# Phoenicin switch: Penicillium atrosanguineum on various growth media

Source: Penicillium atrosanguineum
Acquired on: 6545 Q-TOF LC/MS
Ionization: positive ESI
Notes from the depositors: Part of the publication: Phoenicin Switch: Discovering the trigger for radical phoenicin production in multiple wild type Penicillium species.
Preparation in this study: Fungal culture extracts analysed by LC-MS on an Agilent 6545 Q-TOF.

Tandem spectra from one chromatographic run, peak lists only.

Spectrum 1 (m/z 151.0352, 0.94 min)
66.0188   52
68.9826   34
110.0089   100

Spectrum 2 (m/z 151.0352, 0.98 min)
66.0186   48
68.9824   31
110.0089   100

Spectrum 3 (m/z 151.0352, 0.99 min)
66.0184   45
68.9823   33
82.0128   1
110.0087   100

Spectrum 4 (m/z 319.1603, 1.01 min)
70.0644   27
116.0710   36
126.0552   9
133.0607   6
141.0649   8
158.0915   16
169.0965   6
175.1187   20
186.0865   13
188.1026   7
204.0986   50
227.1156   7
229.1189   11
274.1405   11
284.1241   16
301.1503   78
302.1352   7
319.1582   100

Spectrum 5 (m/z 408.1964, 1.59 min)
96.0443   8
126.0551   7
130.1587   4
144.0639   3
186.2211   100
187.1080   3
187.2242   11
195.1108   3
211.0704   2
212.0916   4
229.1181   3
261.1259   2
307.1265   3
313.1389   3
324.1553   12
354.1655   6
372.1753   4
390.1754   3

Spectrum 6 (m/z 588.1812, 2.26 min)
126.0645   8
137.0609   9
138.0668   16
189.0749   5
197.0800   21
198.0869   100
226.0651   10
227.0712   7
295.0583   5
306.1074   5
330.1385   9
394.1418   6
423.1462   6
430.1144   8
437.1561   8
498.1884   7
584.0889   4
588.1835   15

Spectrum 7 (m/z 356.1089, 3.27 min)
73.0304   8
115.0420   11
169.0028   5
266.0752   1
283.0014   10
310.0500   4
310.1778   6
320.1233   11
338.0784   10
338.1168   19
356.1103   100

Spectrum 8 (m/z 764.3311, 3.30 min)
84.0812   4
136.0353   12
178.0483   4
180.0642   7
263.1351   3
285.1440   6
290.1219   4
307.1270   100
333.1718   4
408.0761   4
462.1854   4
480.1934   63
574.2535   5
591.2612   34
592.2510   4
617.7186   5
746.3220   6
764.3277   16

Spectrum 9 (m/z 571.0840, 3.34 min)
70.0659   12
169.1374   14
201.0493   19
209.0414   24
213.0632   12
225.0420   44
230.0523   16
236.1096   19
255.0513   13
261.0033   13
269.0320   20
287.1385   9
294.9913   15
297.0380   100
298.9830   10
313.0021   26
455.0880   17
497.0733   15

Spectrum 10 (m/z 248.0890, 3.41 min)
69.0429   57
70.0359   43
94.0391   53
120.0862   58
133.0609   51
146.0707   41
147.0854   13
150.0653   13
160.0836   21
164.0153   31
164.0795   100
174.0679   28
184.0425   30
187.0650   22
191.0701   12
192.0736   100
248.0902   53

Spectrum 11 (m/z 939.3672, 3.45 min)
348.0515   19
560.1476   26
598.1700   8
858.3565   22
889.5902   45
917.7557   15
922.3398   100
922.6826   8
930.4114   12
937.8525   10

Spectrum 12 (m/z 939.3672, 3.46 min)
442.1381   5
473.6542   5
718.3200   23
812.2930   3
814.3120   8
893.6357   3
904.3404   11
922.3391   100
923.3619   2

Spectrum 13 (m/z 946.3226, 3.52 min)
86.0969   1
207.0217   1
243.1128   2
251.0071   3
317.0512   1
333.0493   2
375.0729   1
437.1095   1
438.0787   1
550.1319   2
644.1683   2
662.1810   11
757.2188   2
774.2393   2
834.2628   5
835.2657   1
928.3049   5
946.3206   100

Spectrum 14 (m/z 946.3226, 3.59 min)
180.0603   4
224.9800   3
269.0800   4
307.1297   4
345.0218   3
363.0615   5
438.0815   8
457.1032   4
476.1474   4
519.1207   4
550.1257   4
644.1788   3
662.1849   10
774.2413   5
791.6606   6
834.2678   7
928.3180   7
946.3224   100

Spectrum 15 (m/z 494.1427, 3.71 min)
107.0489   69
136.0757   100
137.0807   33
147.0448   65
151.0405   58
191.0685   43
218.0903   34
229.0472   36
244.0729   42
267.0849   35
297.0743   70
305.0677   54
311.0911   71
331.1310   70
348.1640   40
359.1290   44
369.1130   42
433.1340   60

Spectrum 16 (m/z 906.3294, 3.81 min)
112.0748   4
252.0310   3
252.1406   3
264.0494   4
267.1363   4
277.0617   3
278.0693   3
279.0759   6
381.2050   5
433.1012   4
469.1219   4
622.1927   20
640.2014   10
718.2574   4
734.2460   6
777.2511   6
888.3132   13
906.3266   100

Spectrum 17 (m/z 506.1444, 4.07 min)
57.0579   5
91.0536   10
107.0485   61
119.0502   7
128.0695   6
135.0681   8
148.0747   17
150.0909   100
176.0693   8
217.0855   6
229.0487   4
232.0962   6
272.1296   8
275.0515   5
283.0588   7
297.0746   6
301.0681   16
328.1157   23

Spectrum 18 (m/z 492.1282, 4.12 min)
91.0536   1
107.0494   7
119.0477   2
136.0761   100
137.0777   1
162.0544   11
213.1030   4
273.0731   1
301.0698   8
313.0648   4
329.0651   13
331.0762   3
342.0976   12
343.0802   7
368.0753   4
431.1127   2
448.1364   2
456.1538   2

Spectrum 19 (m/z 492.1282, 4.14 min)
107.0490   4
136.0758   100
162.0535   17
213.1036   2
218.0809   4
301.0666   2
313.0736   4
329.0657   17
342.0964   30
343.0820   7
356.0472   2
368.0814   4
386.0804   2
417.0894   3
431.1034   3
446.1225   2
474.1662   3
492.1282   70

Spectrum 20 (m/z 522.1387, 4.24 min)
148.0746   34
150.0907   39
229.1520   15
232.0964   100
309.0403   8
313.0640   8
327.0492   13
329.0602   9
345.0599   7
359.1259   18
372.1046   16
380.0754   25
398.0873   18
429.1038   11
440.2654   7
447.1012   7
486.1059   13
504.1257   36

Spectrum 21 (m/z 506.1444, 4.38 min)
91.0545   4
107.0492   57
108.0526   3
119.0492   4
135.0692   4
147.0439   5
148.0770   3
150.0911   100
151.0405   3
205.0499   3
227.0671   2
229.0835   4
232.0978   8
272.1266   4
282.1126   3
301.0674   9
328.1175   14
357.1133   3

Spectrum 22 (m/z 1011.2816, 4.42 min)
107.0496   4
148.0750   3
150.0911   75
176.0709   2
178.0860   2
232.0956   6
234.1120   3
273.0403   3
301.0717   2
329.0605   3
356.1125   46
357.1169   2
431.1122   19
462.1554   5
478.1478   2
488.1323   5
506.1439   100
507.1472   4

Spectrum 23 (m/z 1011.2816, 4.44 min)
107.0494   4
150.0912   75
175.0756   2
176.0710   2
178.0852   2
232.0963   7
234.1135   2
301.0681   3
329.0648   3
356.1129   55
400.1017   3
431.1117   24
432.1142   2
462.1534   5
478.1486   4
488.1340   8
506.1445   100
507.1453   4

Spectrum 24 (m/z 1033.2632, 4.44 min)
528.1254   68
529.1278   4
1033.2612   100

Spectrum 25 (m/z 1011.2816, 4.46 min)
107.0477   2
148.0770   3
150.0915   87
232.0970   11
234.1161   3
273.0378   2
329.0637   4
356.1130   49
357.1115   4
413.0967   2
431.1113   31
449.1183   3
462.1561   8
478.1494   3
488.1341   6
506.1434   100
507.1410   5
528.1282   2

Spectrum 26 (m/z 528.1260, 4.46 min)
105.0311   7
107.0490   17
119.0502   3
132.0816   6
147.0827   3
150.0912   100
151.0959   3
159.0794   3
320.9337   4
350.0867   8
351.0457   6
379.1042   3
382.0631   7
404.0779   5
421.0661   10
452.3051   5
500.1291   6
528.1283   6

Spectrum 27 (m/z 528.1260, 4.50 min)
102.0557   1
150.0905   1
172.0762   1
240.0377   1
254.0759   2
297.0341   3
351.0471   21
421.0731   1
434.1326   2
468.2065   2
499.2265   1
500.1253   13
525.0035   1
528.1257   100

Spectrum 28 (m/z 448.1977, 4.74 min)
118.0389   26
129.0571   27
143.0595   37
196.1107   50
197.0707   92
235.0744   26
260.0888   100
261.0794   46
263.0860   26
273.0787   28
274.0837   52
289.0740   100
305.1043   40
316.0844   81
317.0883   64
344.1491   28
348.1060   63
358.1582   28

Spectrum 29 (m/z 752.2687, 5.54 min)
121.0662   32
147.0810   23
159.0802   58
197.0952   26
201.0918   30
205.0871   25
207.0323   28
213.0886   50
234.1125   100
243.0988   62
249.1271   35
261.0763   25
265.1210   36
289.0703   43
313.0713   65
335.0906   45
455.1493   33
483.1490   32

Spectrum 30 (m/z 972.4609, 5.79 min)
199.1128   4
201.1272   3
216.0967   3
227.1067   6
234.1126   7
245.1170   11
314.1385   2
338.1422   1
376.1895   1
416.2273   2
434.2418   1
442.2015   2
460.2109   12
478.2218   100
479.2258   3

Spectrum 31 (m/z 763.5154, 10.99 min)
59.0597   24
60.0440   11
101.0704   100
186.2244   1

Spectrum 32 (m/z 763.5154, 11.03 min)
59.0595   25
60.0440   10
101.0703   100
